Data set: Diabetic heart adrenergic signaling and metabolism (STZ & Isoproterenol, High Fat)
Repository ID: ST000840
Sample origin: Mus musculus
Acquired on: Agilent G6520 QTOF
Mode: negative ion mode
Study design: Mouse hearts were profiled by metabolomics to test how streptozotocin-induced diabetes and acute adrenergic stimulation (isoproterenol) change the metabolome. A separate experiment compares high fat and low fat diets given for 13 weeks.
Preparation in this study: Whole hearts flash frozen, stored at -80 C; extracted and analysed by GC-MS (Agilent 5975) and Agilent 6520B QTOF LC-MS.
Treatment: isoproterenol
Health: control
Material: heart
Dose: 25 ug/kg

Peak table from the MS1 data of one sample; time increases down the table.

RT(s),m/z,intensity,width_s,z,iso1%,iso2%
10,232.913,1.1e3,14,-,-,-
11,726.516,8.9e2,15,1,49,-
11,208.060,8.8e2,24,-,-,-
12,653.456,1.3e3,19,-,-,-
12,282.236,1.0e3,5,-,-,-
17,282.241,1.0e3,8,-,-,-
21,465.109,9.8e2,25,-,-,-
24,247.031,9.6e2,4,-,-,-
26,872.544,8.3e2,56,-,-,-
30,232.990,1.0e3,27,-,-,-
33,280.225,1.1e3,12,-,-,-
34,208.062,8.8e2,12,-,-,-
38,795.554,1.0e3,49,-,-,-
38,838.539,9.8e2,13,-,-,-
39,285.089,9.9e2,18,-,-,-
39,700.514,9.6e2,11,-,-,-
40,631.521,1.2e3,61,-,-,-
42,600.214,1.1e3,41,-,-,-
42,874.496,9.0e2,25,-,-,-
44,679.474,1.0e3,19,-,-,-
44,271.088,8.8e2,30,-,-,-
47,227.190,8.9e2,41,-,-,-
48,465.114,9.6e2,9,-,-,-
49,864.445,9.2e2,67,-,-,-
50,700.510,1.0e3,53,-,-,-
51,678.463,1.1e3,10,-,-,-
55,791.752,1.2e3,8,-,-,-
56,698.501,9.0e2,13,-,-,-
59,637.186,1.2e3,13,-,-,-
59,325.015,7.9e2,23,-,-,-
60,422.211,8.9e2,21,1,34,-
60,658.545,8.0e2,19,-,-,-
61,874.491,1.1e3,10,-,-,-
62,247.033,1.4e3,36,-,-,-
64,874.507,1.0e3,37,-,-,-
64,310.211,8.1e2,33,-,-,-
65,289.045,1.2e3,55,-,-,-
67,208.058,8.4e2,8,-,-,-
67,658.554,8.3e2,14,-,-,-
68,678.463,8.7e2,10,-,-,-
70,703.468,1.6e3,47,-,-,-
71,331.253,1.2e3,63,1,27,-
72,116.956,1.2e3,39,-,-,-
73,794.544,1.6e3,48,-,-,-
73,724.514,8.7e2,8,-,-,-
74,671.565,7.9e2,37,-,-,-
75,637.184,1.0e3,34,-,-,-
75,678.469,8.5e2,16,-,-,-
76,391.273,1.1e3,46,-,-,-
76,644.570,9.1e2,63,-,-,-
76,284.254,8.2e2,26,-,-,-
77,678.458,9.3e2,10,-,-,-
78,465.109,9.5e2,14,-,-,-
79,672.514,1.2e3,4,-,-,-
79,208.061,1.0e3,41,-,-,-
81,702.473,1.9e3,61,-,-,-
81,819.592,1.1e3,59,-,-,-
83,672.525,1.0e3,6,-,-,-
84,748.501,1.3e3,36,-,-,-
84,465.116,1.0e3,25,-,-,-
85,282.238,1.4e3,50,-,-,-
86,818.604,8.1e2,14,-,-,-
89,701.471,3.6e3,75,-,-,-
89,699.496,1.3e3,22,-,-,-
89,328.223,9.6e2,34,-,-,-
89,726.518,9.5e2,51,-,-,-
89,678.573,9.4e2,20,1,57,-
90,600.213,1.1e3,19,1,58,-
91,672.516,1.2e3,10,-,-,-
91,678.565,9.9e2,12,-,-,-
91,774.517,9.8e2,33,1,54,-
92,644.573,1.0e3,14,-,-,-
93,327.219,4.1e3,23,-,-,-
93,590.530,2.8e3,18,1,44,-
93,618.559,2.1e3,28,1,52,-
93,282.241,1.7e3,12,-,-,-
93,679.484,1.2e3,37,-,-,-
93,766.513,1.2e3,28,-,-,-
93,271.087,1.0e3,23,-,-,-
93,789.513,9.2e2,13,-,-,-
93,851.471,8.8e2,26,-,-,-
93,305.235,7.9e2,20,-,-,-
94,309.209,3.4e3,28,-,-,-
94,703.469,1.9e3,21,-,-,-
94,232.990,9.9e2,26,-,-,-
94,650.549,9.7e2,17,-,-,-
95,461.271,1.4e3,4,-,-,-
95,437.229,1.1e3,5,-,-,-
96,233.035,1.2e3,14,-,-,-
96,631.510,8.3e2,6,-,-,-
97,122.960,4.1e3,16,-,-,-
97,874.494,1.3e3,22,1,71,-
97,813.495,1.2e3,26,1,36,-
97,246.884,9.4e2,4,-,-,-
97,204.901,9.4e2,6,-,-,-
97,199.794,8.4e2,16,-,-,-
98,136.883,1.4e3,7,-,-,-
98,198.884,9.7e2,9,-,-,-
99,345.076,4.0e3,8,-,-,-
99,188.929,2.5e3,13,-,-,-
